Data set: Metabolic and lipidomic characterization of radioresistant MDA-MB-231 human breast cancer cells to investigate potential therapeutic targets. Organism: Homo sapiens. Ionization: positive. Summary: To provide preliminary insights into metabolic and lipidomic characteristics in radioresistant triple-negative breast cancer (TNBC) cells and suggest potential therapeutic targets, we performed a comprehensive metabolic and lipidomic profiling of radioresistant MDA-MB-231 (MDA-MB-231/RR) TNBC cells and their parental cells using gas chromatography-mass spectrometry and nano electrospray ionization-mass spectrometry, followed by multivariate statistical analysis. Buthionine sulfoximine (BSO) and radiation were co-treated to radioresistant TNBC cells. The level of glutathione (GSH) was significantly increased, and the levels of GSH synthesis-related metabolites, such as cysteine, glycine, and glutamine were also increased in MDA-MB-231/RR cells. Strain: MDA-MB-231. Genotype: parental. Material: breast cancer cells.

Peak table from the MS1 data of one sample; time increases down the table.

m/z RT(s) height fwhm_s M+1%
835.6 73 2.5e4 3 -
806.6 73 2.5e4 4 -
796.3 73 2.2e4 4 -
611.5 73 2.1e4 4 -
607.9 73 2.1e4 1 -
1043.1 73 2.0e4 3 -
821.7 73 2.0e4 4 -
580.4 73 1.8e4 4 -
1168.9 73 1.7e4 2 -
838.9 73 1.7e4 2 70
622.8 73 1.7e4 3 -
1072.9 73 1.6e4 3 -
610.5 73 3.1e4 4 -
775.0 73 2.6e4 3 76
896.7 73 2.5e4 3 52
823.4 73 2.3e4 4 81
585.2 73 2.2e4 4 -
825.8 73 2.2e4 4 -
641.4 73 2.1e4 4 -
824.2 73 2.1e4 1 82
795.7 73 1.9e4 3 -
607.5 73 1.9e4 2 -
598.6 73 1.8e4 2 -
835.2 73 1.8e4 2 -
831.5 73 1.8e4 4 -
678.2 73 1.7e4 3 -
808.9 73 1.7e4 3 -
986.5 73 1.7e4 1 -
677.3 73 1.6e4 2 -
830.5 73 1.6e4 2 -
789.1 73 3.2e4 4 52
759.4 73 3.0e4 4 -
608.3 73 2.9e4 4 -
532.1 73 2.7e4 2 -
823.1 73 2.7e4 4 69
718.4 73 2.6e4 4 68
799.9 73 2.5e4 1 -
895.6 73 2.5e4 3 -
824.1 73 2.3e4 3 75
1035.1 73 2.0e4 4 -
1008.3 73 2.0e4 2 -
617.3 73 1.9e4 1 -
643.4 73 1.8e4 1 -
795.9 73 1.8e4 3 -
730.5 73 1.8e4 4 -
599.0 73 1.7e4 2 -
1034.3 73 1.7e4 4 79
1085.7 73 1.7e4 2 -
811.9 73 1.7e4 3 -
1042.2 73 1.7e4 2 -
633.1 73 1.6e4 4 -
623.7 73 1.6e4 2 -
593.1 73 3.4e4 3 -
896.0 73 2.6e4 2 66
508.6 73 2.4e4 3 -
593.2 73 2.1e4 1 -
807.7 73 2.0e4 4 -
1040.5 73 2.0e4 4 -
772.4 73 2.0e4 4 -
579.7 73 1.9e4 3 -
480.7 73 1.7e4 1 -
808.4 73 2.8e4 4 -
895.8 73 2.5e4 4 68
720.7 73 2.4e4 1 -
822.8 73 2.3e4 4 -
576.5 73 2.3e4 1 -
1015.3 73 2.2e4 1 -
796.9 73 2.1e4 4 -
625.2 73 2.1e4 4 -
1071.8 73 2.0e4 2 -
532.5 73 1.8e4 4 -
642.8 73 1.7e4 2 -
813.3 73 1.7e4 3 -
537.0 73 1.7e4 4 -
702.4 73 1.6e4 1 -
784.5 73 3.5e4 1 -
608.8 73 3.4e4 3 -
789.1 73 3.2e4 1 52
627.0 73 3.2e4 4 41
817.6 73 3.1e4 4 -
1036.3 73 2.4e4 1 68
810.3 73 2.4e4 1 -
797.7 73 2.0e4 1 -
734.2 73 2.0e4 1 -
794.6 73 2.0e4 4 -
896.8 73 2.0e4 2 -
703.8 73 2.0e4 1 -
505.7 73 1.8e4 1 -
806.1 73 1.8e4 1 66
626.5 73 1.7e4 1 -
793.6 73 1.7e4 1 -
702.9 73 1.6e4 1 -
766.4 73 1.6e4 2 -
610.1 73 2.8e4 1 -
799.4 73 2.6e4 1 -
576.1 73 2.3e4 4 -
1033.6 73 2.2e4 2 -
577.8 73 2.2e4 5 -
833.9 73 2.2e4 4 -
613.2 73 2.1e4 3 -
